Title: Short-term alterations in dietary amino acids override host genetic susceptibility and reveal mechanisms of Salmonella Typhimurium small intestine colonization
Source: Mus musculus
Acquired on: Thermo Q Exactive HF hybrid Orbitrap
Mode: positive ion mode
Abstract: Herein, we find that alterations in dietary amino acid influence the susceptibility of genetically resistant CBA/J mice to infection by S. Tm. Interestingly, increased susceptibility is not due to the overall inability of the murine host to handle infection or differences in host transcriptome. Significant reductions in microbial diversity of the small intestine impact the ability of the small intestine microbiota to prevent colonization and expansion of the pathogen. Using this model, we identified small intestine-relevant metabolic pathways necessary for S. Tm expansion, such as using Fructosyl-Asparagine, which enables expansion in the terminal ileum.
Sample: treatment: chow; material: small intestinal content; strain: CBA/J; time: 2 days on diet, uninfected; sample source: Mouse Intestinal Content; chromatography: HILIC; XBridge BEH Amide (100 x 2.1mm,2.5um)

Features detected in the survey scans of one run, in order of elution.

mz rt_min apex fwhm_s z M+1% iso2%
170.0924 3.28 4.8e5 5 - - -
127.0389 3.28 8.5e5 5 - - -
148.0604 3.28 4.7e5 5 - - -
227.1250 3.29 1.8e6 1 - - -
104.1070 3.29 9.4e5 8 - - -
321.1113 3.29 2.8e6 5 1 14 5
297.1226 3.30 1.9e6 4 1 11 -
114.0628 3.30 7.7e5 2 - - -
114.0431 3.31 4.1e5 1 - - -
546.1928 3.31 2.7e6 4 - - -
114.0599 3.32 9.5e5 2 - - -
434.1702 3.32 2.1e6 4 1 19 -
547.1961 3.32 7.0e5 4 1 20 -
530.2976 3.34 1.7e6 15 - - -
512.2675 3.35 1.4e6 14 - - -
627.3421 3.35 4.7e5 5 - - -
458.2019 3.35 4.3e5 6 - - -
742.4163 3.36 2.2e6 11 1 40 7
513.2708 3.36 4.4e5 13 - - -
228.1222 3.38 2.1e6 7 1 11 -
378.2385 3.38 6.0e5 12 - - -
136.0482 3.38 4.7e5 9 - - -
74.0964 3.39 2.6e6 9 - - -
94.0654 3.39 2.2e6 4 - - -
462.2331 3.39 1.9e6 9 1 32 -
113.7581 3.39 1.4e6 10 - - -
114.3753 3.39 1.3e6 10 - - -
114.3766 3.39 5.5e5 10 - - -
113.7568 3.39 6.3e5 10 - - -
265.1433 3.39 1.0e6 8 - - -
86.0717 3.39 3.9e5 9 - - -
558.2658 3.41 4.0e5 7 1 38 -
94.0654 3.41 2.2e6 3 1 8 -
768.4603 3.42 6.0e5 11 - - -
74.0964 3.42 2.5e6 3 - - -
114.0708 3.42 1.6e6 3 - - -
114.0747 3.42 8.4e5 1 - - -
116.0728 3.42 5.6e5 8 - - -
114.0571 3.43 8.5e5 2 - - -
491.2975 3.43 3.8e5 8 - - -
